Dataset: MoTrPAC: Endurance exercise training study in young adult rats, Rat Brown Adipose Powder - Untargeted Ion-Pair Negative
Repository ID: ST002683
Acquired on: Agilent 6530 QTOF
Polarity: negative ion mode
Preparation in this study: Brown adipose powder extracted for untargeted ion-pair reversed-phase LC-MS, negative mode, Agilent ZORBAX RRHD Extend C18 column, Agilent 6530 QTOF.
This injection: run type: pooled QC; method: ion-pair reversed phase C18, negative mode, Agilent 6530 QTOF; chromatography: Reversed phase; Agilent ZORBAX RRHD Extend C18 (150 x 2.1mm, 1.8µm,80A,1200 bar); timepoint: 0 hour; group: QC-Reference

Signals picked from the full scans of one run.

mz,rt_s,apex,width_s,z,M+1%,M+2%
449.312,848,3.3e3,4,-,-,-
976.995,848,2.2e3,12,-,-,-
936.996,848,2.2e3,21,-,-,-
1138.998,849,3.7e3,26,-,-,-
1176.999,849,3.4e3,28,-,-,-
1112.997,849,3.3e3,28,-,-,-
1046.992,849,3.0e3,29,-,-,-
1004.982,849,2.7e3,8,-,-,-
938.988,849,2.3e3,30,-,-,-
1122.971,850,5.5e3,26,-,-,-
280.148,850,3.8e3,41,-,-,-
467.265,850,3.7e3,13,-,-,-
1032.994,850,3.2e3,24,-,-,-
954.992,850,3.1e3,18,-,-,-
962.988,850,2.3e3,30,-,-,-
1182.016,850,2.0e3,8,-,-,-
904.989,850,2.0e3,23,-,-,-
940.989,850,2.0e3,27,-,-,-
934.980,850,1.9e3,6,-,-,-
471.242,851,6.6e3,16,-,-,-
1174.999,851,4.1e3,35,-,-,-
1188.999,851,3.7e3,33,-,-,-
1116.998,851,3.7e3,33,-,-,-
1165.011,851,3.5e3,17,-,-,-
1120.995,851,3.3e3,25,-,-,-
1132.997,851,3.3e3,32,-,-,-
1190.999,851,3.3e3,36,-,-,-
1086.999,851,3.3e3,29,-,-,-
1058.991,851,3.2e3,34,-,-,-
1062.991,851,3.2e3,18,-,-,-
1066.995,851,3.2e3,30,-,-,-
1017.004,851,2.8e3,14,-,-,-
964.996,851,2.8e3,10,-,-,-
1084.016,851,2.6e3,16,-,-,-
948.985,851,2.1e3,8,-,-,-
936.983,851,1.9e3,31,-,-,-
952.996,852,6.6e3,19,-,-,-
1108.997,852,4.0e3,28,-,-,-
1078.996,852,3.9e3,30,-,-,-
1160.998,852,3.9e3,24,-,-,-
